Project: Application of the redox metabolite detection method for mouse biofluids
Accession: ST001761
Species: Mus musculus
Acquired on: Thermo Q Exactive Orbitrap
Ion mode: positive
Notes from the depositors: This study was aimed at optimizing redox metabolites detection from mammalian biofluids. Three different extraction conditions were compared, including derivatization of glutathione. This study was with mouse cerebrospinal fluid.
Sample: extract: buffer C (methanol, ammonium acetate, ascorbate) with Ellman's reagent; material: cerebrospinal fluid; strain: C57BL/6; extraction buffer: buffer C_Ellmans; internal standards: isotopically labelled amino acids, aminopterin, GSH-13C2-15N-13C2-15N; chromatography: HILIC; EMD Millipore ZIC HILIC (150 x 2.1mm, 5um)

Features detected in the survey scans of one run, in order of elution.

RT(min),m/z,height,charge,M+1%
9.34,152.032,9.2e4,-,-
9.34,405.020,5.8e4,-,-
9.36,185.032,6.7e4,-,-
9.36,146.092,5.6e4,-,-
9.36,135.080,3.7e4,-,-
9.36,111.117,2.5e4,-,-
9.39,133.061,1.1e5,-,-
9.39,263.002,1.0e5,-,-
9.39,345.077,8.0e4,-,-
9.39,581.052,6.6e4,-,-
9.39,178.123,5.2e4,-,-
9.39,160.181,4.9e4,-,-
9.39,318.079,4.7e4,-,-
9.39,157.170,4.7e4,-,-
9.39,281.013,4.6e4,-,-
9.39,294.227,4.5e4,-,-
9.39,186.149,4.5e4,-,-
9.39,301.998,3.8e4,-,-
9.39,308.279,3.5e4,-,-
9.39,418.009,3.3e4,-,-
9.41,183.149,1.1e5,-,-
9.41,120.044,1.1e5,-,-
9.41,261.144,7.9e4,-,-
9.41,185.092,7.9e4,-,-
9.41,191.040,7.7e4,-,-
9.41,190.118,7.4e4,-,-
9.41,289.079,7.4e4,-,-
9.41,189.123,7.1e4,-,-
9.41,115.123,6.5e4,-,-
9.41,360.149,6.5e4,-,-
9.41,72.081,6.2e4,-,-
9.41,150.128,6.1e4,-,-
9.41,312.167,6.0e4,-,-
9.41,394.352,6.0e4,-,-
9.41,118.086,5.7e4,-,-
9.41,155.118,5.7e4,-,-
9.41,221.111,5.2e4,-,-
9.41,340.393,5.1e4,-,-
9.41,403.305,5.0e4,-,-
9.41,167.081,4.8e4,-,-
9.41,327.078,4.2e4,-,-
9.41,442.976,4.2e4,-,-
9.41,471.105,4.2e4,-,-
9.41,570.456,4.0e4,-,-
9.41,121.040,3.9e4,-,-
9.41,131.118,3.9e4,-,-
9.41,327.252,3.8e4,-,-
9.41,140.118,3.8e4,-,-
9.41,160.120,3.3e4,-,-
9.41,518.431,2.9e4,-,-
9.41,136.076,2.9e4,-,-
9.41,240.096,2.8e4,-,-
9.41,621.439,2.8e4,-,-
9.41,112.095,2.6e4,-,-
9.41,332.005,2.6e4,-,-
9.41,125.096,2.5e4,-,-
9.41,186.160,2.5e4,-,-
9.43,413.000,9.8e4,-,-
9.43,236.977,6.4e4,-,-
9.43,278.124,4.1e4,-,-
9.43,106.086,3.9e4,-,-
9.43,101.107,3.2e4,-,-
9.43,583.044,2.9e4,-,-
9.46,419.017,9.6e4,-,-
9.46,380.972,4.4e4,-,-
9.46,398.982,4.3e4,-,-
9.46,233.046,3.7e4,-,-
9.46,96.044,3.5e4,-,-
9.46,150.027,3.4e4,-,-
9.46,115.075,3.0e4,-,-
9.46,605.027,2.8e4,-,-
9.48,463.146,4.6e4,-,-
9.48,381.079,3.7e4,-,-
9.51,435.011,8.4e4,-,-
9.51,413.017,3.3e4,-,-
9.53,301.139,3.5e4,-,-
9.53,240.142,3.4e4,-,-
9.53,193.122,2.9e4,-,-
9.53,309.227,2.8e4,-,-
9.53,122.060,2.6e4,-,-
9.53,100.039,2.6e4,-,-
9.56,237.108,1.0e5,-,-
9.56,476.394,9.5e4,1,35
9.56,482.404,5.8e4,-,-
9.56,448.290,5.8e4,-,-
9.56,415.211,4.8e4,-,-
9.56,125.107,4.7e4,-,-
9.56,472.339,4.5e4,-,-
9.56,468.389,4.3e4,-,-
9.56,444.331,4.3e4,-,-
9.56,148.025,4.3e4,-,-
9.56,145.050,3.9e4,-,-
9.56,261.121,3.7e4,-,-
9.56,360.977,3.7e4,-,-
9.56,428.994,3.7e4,-,-
9.56,190.050,3.6e4,-,-
9.56,75.093,3.6e4,-,-
9.56,557.246,3.1e4,-,-
9.56,289.273,3.1e4,-,-
9.56,198.112,2.9e4,-,-
9.56,185.165,2.8e4,-,-
9.56,493.407,2.8e4,-,-
9.56,244.190,2.8e4,-,-
9.56,237.169,2.7e4,-,-
9.56,110.071,2.7e4,-,-
9.56,138.091,2.6e4,-,-
9.56,431.383,2.5e4,-,-
9.56,493.349,2.4e4,-,-
9.56,98.096,2.3e4,-,-
9.56,127.087,2.3e4,-,-
9.56,99.055,2.2e4,-,-
9.56,230.175,2.1e4,-,-
9.56,224.076,2.1e4,-,-
9.56,197.154,2.1e4,-,-
9.56,628.550,2.0e4,-,-
9.58,228.117,8.0e4,-,-
9.58,202.068,5.3e4,-,-
9.58,215.064,4.1e4,-,-
9.58,277.994,3.6e4,-,-
9.58,521.381,3.0e4,-,-
9.58,128.071,2.7e4,-,-
9.61,242.985,3.7e4,-,-
9.61,464.143,2.7e4,-,-
9.63,249.096,5.0e4,-,-
9.63,111.117,2.2e4,-,-
9.66,198.037,6.9e4,-,-
9.66,488.300,5.0e4,-,-
9.66,416.373,4.7e4,-,-
9.66,437.345,4.6e4,-,-
9.66,126.055,4.1e4,-,-
9.66,380.336,3.5e4,-,-
9.66,243.965,3.1e4,-,-
9.66,210.087,2.7e4,-,-
9.66,170.117,2.2e4,-,-
9.66,159.065,1.9e4,-,-
9.68,176.055,6.0e4,-,-
9.68,263.073,5.6e4,-,-
9.68,250.051,5.0e4,-,-
9.68,220.019,4.1e4,-,-
9.68,88.039,4.0e4,-,-
9.68,150.014,3.5e4,-,-
9.68,336.310,2.9e4,-,-
9.68,158.045,2.8e4,-,-
9.68,127.075,2.7e4,-,-
9.68,581.009,2.6e4,-,-
9.68,277.179,2.6e4,-,-
9.68,169.170,2.5e4,-,-
9.68,246.001,2.4e4,-,-
9.68,180.110,2.3e4,-,-
9.68,158.165,2.3e4,-,-
9.68,278.268,2.3e4,-,-
9.71,128.953,6.0e4,-,-
9.71,172.097,3.2e4,-,-
9.71,291.068,2.5e4,-,-
9.71,79.043,2.4e4,-,-
9.71,280.162,2.3e4,-,-
9.71,118.068,2.3e4,-,-
9.71,455.178,1.9e4,-,-
9.73,492.404,9.9e4,-,-
9.73,110.057,9.7e4,-,-
9.73,435.300,6.1e4,-,-
9.73,408.272,4.4e4,-,-
9.73,266.123,4.3e4,-,-
9.73,153.071,4.1e4,-,-
9.73,203.223,3.7e4,-,-
9.73,212.212,3.2e4,-,-
9.73,89.055,3.1e4,-,-
9.73,340.267,2.8e4,-,-
9.73,400.253,2.7e4,-,-
9.73,400.305,2.6e4,-,-
9.73,107.065,2.6e4,-,-
9.73,76.039,2.3e4,-,-
9.73,384.253,2.0e4,-,-
9.73,227.200,1.9e4,-,-
9.76,321.053,8.0e4,-,-
9.76,170.129,6.3e4,-,-
9.76,573.491,5.6e4,-,-
9.76,87.092,5.2e4,-,-
9.76,117.139,4.7e4,-,-
9.76,230.140,4.2e4,-,-
9.76,166.046,3.0e4,-,-
9.76,191.128,1.9e4,-,-
9.76,298.346,1.9e4,-,-
9.78,216.063,3.5e4,-,-
9.78,118.061,3.5e4,-,-
9.78,155.154,2.4e4,-,-
9.78,181.008,2.2e4,-,-
9.81,214.059,4.3e4,-,-
9.81,124.041,3.6e4,-,-
9.83,196.980,5.3e4,-,-
9.83,278.012,3.6e4,-,-
9.83,189.148,3.0e4,-,-
9.83,166.064,2.6e4,-,-
9.83,157.122,2.3e4,-,-
9.86,399.144,8.9e4,-,-
9.86,193.008,7.2e4,-,-
9.86,505.069,5.6e4,-,-
9.86,612.181,3.3e4,-,-
9.86,139.075,2.8e4,-,-
9.86,293.989,2.7e4,-,-
